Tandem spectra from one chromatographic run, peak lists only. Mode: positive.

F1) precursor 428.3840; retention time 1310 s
185.181 [37]
186.121 [47]
196.215 [37]
208.974 [121]
269.151 [56]
270.233 [146]
285.146 [243]
314.291 [62]
315.345 [58]
316.279 [101]
318.903 [999]
341.067 [439]
368.364 [40]
369.344 [31]
382.247 [42]
383.408 [115]
384.329 [31]
392.198 [28]
393.394 [28]
396.405 [30]
410.372 [358]
411.317 [342]

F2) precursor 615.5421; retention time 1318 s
140.133 [21]
364.400 [28]
460.469 [57]
476.499 [354]
477.502 [28]
502.533 [92]
503.496 [999]
504.507 [81]
597.546 [25]
598.500 [68]
606.994 [60]

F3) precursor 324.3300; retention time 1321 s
109.070 [28]
123.080 [25]
125.167 [28]
151.137 [32]
170.140 [34]
184.205 [30]
212.165 [51]
226.227 [54]
237.140 [24]
240.294 [72]
254.307 [89]
264.151 [33]
265.222 [30]
266.278 [43]
268.227 [91]
282.287 [180]
288.339 [54]
289.277 [462]
292.300 [24]
296.282 [47]
306.256 [375]
307.291 [999]

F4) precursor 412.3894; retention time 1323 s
196.218 [47]
268.233 [45]
269.213 [150]
306.052 [40]
339.262 [53]
340.318 [40]
348.352 [324]
349.399 [234]
352.280 [244]
353.252 [55]
354.372 [100]
356.209 [52]
364.443 [161]
365.444 [174]
366.270 [108]
370.274 [76]
376.376 [38]
377.413 [102]
380.375 [94]
393.481 [68]
394.369 [765]
395.307 [999]

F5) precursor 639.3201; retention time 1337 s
369.196 [130]
433.206 [41]
527.266 [22]
583.328 [258]
611.373 [999]
612.089 [38]
621.417 [53]

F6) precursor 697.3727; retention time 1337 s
101.032 [36]
103.039 [53]
106.899 [66]
121.943 [42]
190.937 [36]
199.078 [36]
255.230 [96]
269.246 [37]
283.248 [38]
294.321 [50]
335.080 [38]
354.440 [36]
369.182 [412]
433.152 [92]
488.391 [38]
508.621 [38]
577.513 [113]
583.254 [168]
599.499 [63]
611.324 [635]
639.319 [999]
641.336 [67]

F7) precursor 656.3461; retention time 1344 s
103.039 [279]
133.085 [59]
255.231 [999]
269.246 [429]
541.368 [20]

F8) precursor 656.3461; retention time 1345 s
255.231 [759]
269.244 [133]
387.380 [33]
541.525 [24]
544.574 [27]
581.541 [34]
598.589 [63]
600.377 [36]
621.520 [31]
638.602 [118]
639.585 [999]
648.281 [24]

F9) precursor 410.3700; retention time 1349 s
196.194 [39]
224.267 [55]
251.209 [38]
279.139 [104]
280.210 [133]
281.122 [38]
282.345 [89]
336.399 [68]
337.318 [43]
349.325 [37]
350.434 [106]
351.279 [91]
352.352 [999]
365.393 [57]
369.214 [171]
374.432 [67]
375.327 [72]
377.458 [40]
378.413 [48]
391.353 [136]
392.319 [895]
393.368 [281]

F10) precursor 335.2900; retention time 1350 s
109.125 [47]
123.053 [59]
151.174 [59]
165.094 [55]
179.149 [79]
193.155 [64]
195.214 [45]
207.228 [47]
209.248 [62]
221.261 [44]
223.283 [67]
233.239 [43]
237.219 [74]
251.260 [79]
265.304 [52]
279.341 [88]
289.260 [80]
299.294 [172]
303.300 [44]
307.369 [56]
317.291 [999]
318.295 [72]

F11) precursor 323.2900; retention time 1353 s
109.052 [68]
123.038 [98]
137.030 [37]
151.148 [59]
163.111 [38]
165.134 [66]
177.099 [49]
179.197 [38]
191.184 [36]
211.183 [33]
221.103 [47]
235.149 [33]
247.252 [37]
253.223 [43]
263.296 [37]
265.213 [260]
267.205 [65]
277.295 [52]
281.244 [52]
287.307 [184]
291.257 [81]
305.250 [999]

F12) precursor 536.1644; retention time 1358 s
147.065 [27]
149.044 [505]
167.055 [144]
184.072 [21]
221.083 [105]
223.063 [102]
225.042 [35]
239.094 [62]
281.050 [611]
281.246 [194]
299.061 [999]
326.964 [50]
341.017 [80]
344.975 [203]
355.069 [23]
359.027 [153]
415.035 [467]
503.105 [27]

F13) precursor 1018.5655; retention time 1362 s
265.239 [35]
283.298 [484]
415.483 [56]
493.403 [59]
549.344 [120]
675.527 [29]
702.005 [25]
719.495 [42]
777.644 [167]
801.010 [29]
833.607 [102]
869.230 [30]
871.553 [26]
891.456 [29]
917.520 [39]
931.112 [43]
933.732 [92]
957.884 [78]
959.278 [22]
971.105 [24]
1000.501 [79]
1001.776 [999]

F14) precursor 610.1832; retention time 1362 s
149.044 [199]
167.055 [62]
221.084 [301]
225.042 [32]
239.094 [184]
266.998 [48]
281.050 [160]
285.009 [404]
299.061 [256]
344.975 [67]
355.069 [999]
400.983 [130]
415.035 [98]
418.994 [92]

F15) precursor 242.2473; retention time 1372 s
129.048 [105]
130.175 [103]
134.175 [53]
144.060 [70]
162.071 [70]
165.164 [88]
182.098 [317]
183.160 [148]
187.100 [118]
189.210 [152]
190.222 [58]
196.175 [278]
198.140 [87]
200.196 [542]
205.263 [48]
206.171 [98]
207.206 [242]
208.259 [78]
212.183 [43]
224.187 [999]
225.261 [859]
226.108 [63]

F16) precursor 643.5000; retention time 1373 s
309.278 [31]
377.252 [43]
378.260 [17]
445.314 [242]
475.312 [41]
489.376 [94]
501.377 [26]
531.374 [482]
557.439 [127]
643.499 [999]

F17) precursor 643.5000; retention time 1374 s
309.301 [21]
378.290 [42]
445.381 [119]
475.384 [35]
489.460 [31]
501.450 [37]
531.460 [999]
532.365 [20]
557.504 [165]
613.576 [22]
634.897 [43]

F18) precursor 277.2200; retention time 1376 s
111.091 [96]
123.148 [31]
132.175 [28]
135.073 [141]
137.069 [77]
146.163 [84]
149.168 [119]
150.997 [69]
155.161 [62]
161.113 [51]
163.162 [69]
165.116 [208]
175.129 [75]
189.202 [43]
191.195 [57]
193.177 [101]
203.156 [999]
203.930 [53]
221.181 [38]
259.234 [683]
260.172 [31]
277.220 [244]

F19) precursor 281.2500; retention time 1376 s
109.113 [34]
123.126 [65]
137.116 [73]
141.137 [34]
149.159 [22]
155.122 [54]
165.167 [106]
169.139 [73]
179.165 [83]
183.160 [90]
197.206 [98]
205.189 [21]
207.213 [177]
211.208 [84]
221.262 [25]
225.178 [65]
235.260 [476]
236.056 [24]
245.275 [213]
246.253 [172]
263.266 [999]
264.260 [382]

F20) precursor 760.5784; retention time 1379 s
184.096 [158]
281.051 [75]
282.043 [35]
283.093 [51]
285.300 [42]
309.248 [27]
329.336 [31]
429.169 [39]
430.183 [31]
431.184 [35]
503.208 [49]
504.144 [42]
505.171 [101]
547.419 [79]
575.565 [66]
699.787 [21]
742.703 [51]
743.642 [999]

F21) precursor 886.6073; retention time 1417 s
283.264 [342]
587.442 [33]
869.040 [103]
869.695 [999]
870.359 [37]

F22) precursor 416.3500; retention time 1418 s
95.085 [531]
97.101 [405]
99.105 [286]
107.086 [411]
109.101 [359]
116.052 [498]
119.085 [777]
121.101 [340]
123.116 [611]
137.132 [345]
141.901 [305]
149.059 [559]
157.040 [281]
176.992 [664]
231.219 [311]
259.715 [327]
345.975 [999]
346.971 [723]
375.425 [285]
380.433 [282]
398.306 [817]
399.173 [312]

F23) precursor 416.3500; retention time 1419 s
210.207 [89]
213.137 [61]
229.233 [98]
277.315 [89]
290.235 [81]
305.185 [86]
328.150 [98]
353.395 [212]
356.348 [104]
358.362 [103]
361.236 [579]
371.419 [64]
372.332 [79]
374.320 [63]
380.413 [96]
381.291 [209]
384.333 [115]
385.369 [106]
397.765 [94]
398.457 [999]
399.299 [950]
400.383 [59]

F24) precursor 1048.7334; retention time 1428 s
309.270 [497]
335.311 [41]
353.305 [82]
397.298 [32]
441.274 [57]
485.372 [31]
529.410 [29]
573.412 [20]
661.607 [22]
723.669 [31]
1031.045 [99]
1031.821 [999]

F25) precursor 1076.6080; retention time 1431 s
283.190 [999]
297.283 [151]
415.417 [55]
476.418 [51]
543.596 [54]
599.552 [93]
791.678 [84]
834.637 [65]
866.611 [77]
877.651 [98]
913.472 [50]
917.037 [70]
924.619 [77]
926.793 [50]
975.613 [95]
989.483 [54]
991.611 [494]
1016.640 [138]
1038.117 [58]
1041.840 [91]
1058.704 [298]
1059.753 [860]

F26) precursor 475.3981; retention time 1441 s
209.186 [37]
321.337 [240]
362.700 [21]
363.369 [999]
364.222 [34]
403.430 [92]
419.342 [163]
457.467 [60]
460.454 [229]

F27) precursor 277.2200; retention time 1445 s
111.123 [118]
135.105 [89]
137.152 [65]
147.153 [29]
149.086 [97]
151.082 [173]
161.136 [49]
163.131 [244]
165.098 [184]
175.129 [999]
177.140 [25]
189.169 [23]
193.240 [47]
203.137 [99]
207.242 [24]
217.150 [22]
219.247 [27]
221.200 [53]
231.238 [29]
235.290 [47]
259.207 [392]
260.137 [135]

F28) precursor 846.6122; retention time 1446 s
283.244 [453]
327.280 [25]
415.317 [63]
547.460 [36]
661.653 [71]
829.002 [110]
829.689 [999]
830.598 [21]

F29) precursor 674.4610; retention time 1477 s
102.033 [48]
113.866 [42]
133.086 [66]
134.089 [46]
157.897 [41]
180.008 [52]
184.072 [999]
193.962 [50]
235.843 [54]
267.122 [73]
301.246 [53]
320.217 [45]
323.182 [116]
354.783 [58]
435.087 [49]
630.633 [49]

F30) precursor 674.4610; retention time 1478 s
527.404 [36]
545.340 [669]
562.554 [31]
583.507 [118]
600.711 [253]
601.477 [999]
602.962 [22]
616.616 [37]
639.572 [275]
655.897 [43]
656.821 [274]
657.516 [686]
658.254 [27]
665.487 [34]
666.238 [43]

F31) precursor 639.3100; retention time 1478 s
337.022 [21]
338.026 [22]
339.028 [22]
393.085 [41]
394.088 [78]
395.090 [61]
525.177 [20]
526.182 [131]
527.184 [278]
582.244 [220]
583.247 [999]
639.311 [179]

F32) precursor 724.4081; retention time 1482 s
595.541 [129]
621.595 [116]
625.614 [349]
626.666 [124]
637.435 [370]
638.463 [174]
661.382 [199]
664.560 [153]
665.549 [220]
666.542 [331]
674.941 [131]
675.636 [156]
677.454 [124]
689.500 [399]
690.646 [225]
692.514 [164]
697.728 [173]
705.637 [402]
706.548 [999]
707.529 [855]
709.593 [119]
716.034 [289]

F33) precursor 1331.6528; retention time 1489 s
316.262 [171]
322.267 [152]
385.325 [322]
396.205 [575]
425.158 [175]
607.416 [282]
627.062 [143]
643.689 [247]
693.529 [999]
695.643 [597]
796.540 [166]
808.215 [141]
837.818 [186]
859.946 [220]
895.622 [140]
911.643 [645]
951.156 [196]
966.730 [324]
1058.619 [349]
1088.805 [143]
1296.513 [844]
1314.056 [308]

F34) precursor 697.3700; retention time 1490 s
102.128 [106]
132.138 [40]
133.085 [37]
184.072 [27]
283.262 [261]
337.027 [23]
376.259 [65]
393.084 [65]
469.102 [22]
525.178 [226]
581.240 [999]
582.249 [35]
637.302 [293]
638.302 [21]
659.287 [131]

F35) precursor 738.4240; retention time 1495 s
283.262 [304]
307.318 [143]
458.522 [106]
476.042 [138]
490.680 [164]
553.681 [175]
625.575 [102]
637.482 [393]
653.556 [128]
659.450 [127]
664.378 [160]
680.873 [201]
693.535 [104]
702.743 [177]
703.590 [102]
706.633 [262]
708.506 [134]
716.544 [104]
719.904 [132]
720.665 [999]
721.685 [519]
730.054 [197]

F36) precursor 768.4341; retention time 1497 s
309.301 [159]
352.333 [102]
384.175 [102]
567.486 [125]
578.752 [128]
611.561 [102]
627.712 [763]
634.643 [105]
659.796 [193]
692.656 [103]
708.581 [382]
709.591 [418]
710.571 [223]
723.538 [119]
725.566 [113]
733.588 [237]
736.605 [102]
738.834 [255]
750.625 [999]
751.659 [680]
759.191 [125]
760.404 [162]

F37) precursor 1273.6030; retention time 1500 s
525.248 [132]
581.380 [352]
582.417 [22]
637.379 [999]

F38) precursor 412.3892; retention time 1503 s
141.022 [424]
159.052 [302]
221.017 [310]
227.027 [246]
238.987 [782]
257.059 [86]
283.331 [58]
319.026 [65]
331.007 [174]
352.291 [56]
354.341 [261]
355.241 [81]
356.280 [80]
369.262 [59]
370.200 [57]
376.331 [999]
377.289 [206]
380.319 [119]
383.210 [59]
393.372 [300]
394.341 [799]
395.287 [441]

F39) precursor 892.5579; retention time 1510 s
184.071 [78]
250.273 [33]
256.264 [90]
297.993 [25]
393.088 [37]
418.365 [24]
435.160 [24]
525.178 [268]
556.621 [26]
581.240 [999]
637.303 [273]
659.290 [32]
671.465 [26]
674.641 [26]
875.590 [25]

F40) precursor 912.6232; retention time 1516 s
227.145 [744]
228.018 [29]
303.234 [22]
309.337 [206]
431.304 [22]
475.354 [34]
487.380 [29]
531.350 [36]
825.720 [21]
895.667 [999]

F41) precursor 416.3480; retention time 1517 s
123.160 [83]
171.126 [90]
172.133 [117]
187.210 [67]
189.170 [66]
283.332 [232]
297.306 [828]
327.166 [71]
329.190 [70]
331.262 [88]
353.394 [138]
356.320 [133]
357.219 [67]
359.423 [67]
360.406 [157]
370.380 [76]
380.394 [91]
381.382 [240]
384.364 [101]
385.301 [105]
398.303 [761]
399.297 [999]

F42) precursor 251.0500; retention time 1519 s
123.096 [68]
135.178 [47]
137.114 [54]
151.161 [21]
163.191 [44]
191.164 [26]
193.190 [38]
205.163 [35]
209.037 [54]
215.236 [46]
233.221 [999]
234.127 [49]

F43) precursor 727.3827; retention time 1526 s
101.059 [109]
104.106 [135]
146.981 [80]
153.970 [70]
184.073 [359]
227.198 [145]
239.917 [66]
264.847 [64]
311.981 [72]
313.117 [98]
369.182 [559]
434.306 [71]
466.742 [65]
487.282 [92]
511.036 [67]
543.493 [103]
557.202 [227]
559.401 [72]
597.218 [74]
613.267 [999]
669.329 [961]
713.464 [70]

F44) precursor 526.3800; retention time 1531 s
104.107 [493]
105.110 [150]
184.073 [999]
185.076 [385]
186.077 [275]
239.046 [40]
240.049 [26]
343.309 [23]
469.116 [49]
470.119 [248]
508.364 [105]
526.374 [289]

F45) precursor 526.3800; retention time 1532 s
184.069 [104]
185.059 [42]
186.061 [28]
470.187 [65]
506.495 [35]
507.688 [44]
508.482 [999]
509.465 [111]

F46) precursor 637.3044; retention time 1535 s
337.023 [61]
393.085 [151]
469.116 [42]
525.179 [379]
581.240 [999]
637.303 [143]

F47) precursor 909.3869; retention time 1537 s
231.091 [17]
358.132 [17]
360.136 [63]
375.159 [513]
376.167 [727]
389.161 [21]
390.178 [19]
391.190 [98]
404.186 [80]
635.264 [49]
894.361 [28]
909.386 [999]

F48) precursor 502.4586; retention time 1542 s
140.103 [57]
251.219 [31]
363.392 [417]
389.447 [84]
390.388 [999]
391.132 [43]
485.503 [38]

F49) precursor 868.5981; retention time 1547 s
199.109 [23]
227.186 [999]
359.346 [23]
431.312 [43]
475.344 [34]
487.478 [59]
531.578 [50]
683.801 [81]
783.715 [48]
851.083 [101]
851.709 [795]
868.585 [63]

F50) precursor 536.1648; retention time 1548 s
147.065 [37]
149.044 [616]
167.055 [183]
221.083 [111]
223.063 [85]
225.042 [76]
239.094 [73]
281.050 [580]
299.061 [999]
326.965 [72]
341.017 [68]
344.975 [327]
355.069 [29]
359.028 [139]
415.035 [195]

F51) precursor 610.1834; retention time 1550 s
149.044 [173]
167.055 [48]
221.083 [250]
225.042 [27]
239.094 [163]
266.998 [34]
281.050 [123]
285.009 [274]
299.061 [210]
344.975 [46]
355.069 [999]
400.983 [108]
415.035 [105]
418.994 [64]
489.054 [22]

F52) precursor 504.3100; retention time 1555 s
140.128 [40]
141.119 [23]
363.374 [114]
364.398 [342]
365.398 [57]
390.442 [331]
391.414 [807]
392.399 [156]
443.332 [999]
443.946 [54]
461.350 [805]
462.186 [23]
486.417 [188]

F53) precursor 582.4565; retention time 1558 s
283.245 [195]
525.137 [30]
526.253 [139]
564.700 [63]
565.485 [999]

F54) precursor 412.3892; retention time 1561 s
240.305 [37]
269.087 [37]
281.190 [46]
284.326 [49]
338.251 [146]
349.359 [88]
351.313 [54]
352.347 [536]
354.433 [125]
355.401 [76]
356.327 [94]
365.401 [79]
368.431 [56]
370.289 [133]
376.399 [84]
377.294 [58]
379.369 [57]
380.336 [100]
393.271 [120]
394.371 [999]
395.354 [411]
403.087 [65]

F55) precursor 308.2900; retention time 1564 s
111.129 [157]
124.165 [59]
147.152 [65]
150.128 [38]
152.154 [136]
164.195 [142]
166.209 [132]
168.132 [104]
175.164 [63]
178.201 [199]
180.170 [214]
189.203 [34]
194.156 [216]
203.235 [58]
206.159 [259]
220.250 [187]
223.258 [56]
234.209 [253]
248.298 [71]
273.291 [40]
290.314 [999]
291.354 [68]

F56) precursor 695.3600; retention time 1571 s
184.088 [179]
417.139 [161]
439.341 [249]
545.320 [185]
563.480 [175]
597.679 [249]
607.459 [195]
608.577 [247]
613.509 [138]
619.625 [190]
621.512 [158]
634.549 [382]
635.625 [303]
636.576 [217]
637.539 [497]
639.497 [261]
659.100 [176]
659.714 [225]
676.736 [374]
677.644 [999]
678.616 [729]
679.313 [163]

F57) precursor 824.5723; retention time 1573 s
171.063 [205]
199.147 [64]
227.113 [999]
309.348 [62]
431.338 [42]
487.438 [42]
526.413 [40]
568.264 [25]
639.703 [30]
737.470 [25]
765.548 [35]
806.704 [108]
807.620 [638]
808.593 [21]

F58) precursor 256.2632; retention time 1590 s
137.137 [74]
152.195 [53]
153.095 [49]
156.163 [84]
170.139 [70]
172.130 [61]
186.183 [61]
195.168 [54]
196.163 [438]
197.156 [48]
198.109 [92]
199.230 [64]
200.098 [75]
202.247 [47]
214.167 [362]
220.259 [145]
221.163 [113]
224.276 [53]
227.944 [66]
238.201 [791]
239.252 [999]
239.870 [57]

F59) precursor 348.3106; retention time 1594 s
89.065 [158]
97.110 [57]
113.097 [61]
133.136 [103]
134.132 [85]
151.035 [635]
152.116 [366]
157.044 [54]
179.119 [52]
182.158 [66]
219.174 [49]
243.208 [65]
273.110 [54]
285.310 [101]
286.290 [242]
288.349 [91]
304.287 [118]
305.230 [49]
313.298 [158]
316.262 [54]
330.271 [999]
331.311 [719]

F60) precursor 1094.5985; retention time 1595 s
265.097 [21]
285.315 [20]
341.254 [131]
493.358 [404]
569.327 [42]
609.328 [33]
625.484 [434]
655.646 [22]
730.814 [20]
777.451 [999]
838.763 [32]
855.689 [22]
909.569 [604]
910.421 [21]
1001.079 [24]
1009.481 [85]
1021.462 [25]
1032.300 [20]
1034.560 [25]
1062.692 [24]
1076.861 [38]
1077.656 [64]

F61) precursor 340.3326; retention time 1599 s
196.084 [23]
209.183 [27]
242.256 [20]
256.265 [34]
266.332 [21]
280.274 [175]
281.296 [64]
285.259 [27]
294.329 [78]
295.235 [24]
296.357 [28]
304.380 [125]
312.378 [278]
322.341 [999]
323.371 [204]
325.363 [26]

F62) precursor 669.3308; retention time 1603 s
181.025 [95]
245.093 [35]
283.108 [29]
301.155 [89]
313.119 [74]
369.182 [685]
501.142 [37]
557.205 [342]
613.267 [999]
669.330 [435]

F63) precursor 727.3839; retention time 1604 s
101.059 [22]
184.073 [59]
187.096 [21]
241.216 [33]
301.156 [35]
369.181 [278]
557.205 [120]
613.266 [900]
643.291 [21]
668.481 [20]
669.329 [999]

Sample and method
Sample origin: Homo sapiens
Acquired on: LTQ Orbitrap Velos
Time: 0 h
Method: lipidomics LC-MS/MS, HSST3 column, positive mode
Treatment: icMERS-CoV infection
Material: primary lung fibroblasts
Title: Primary human fibroblasts Lipidome response to an icMERS coronavirus (GNPS)
MassIVE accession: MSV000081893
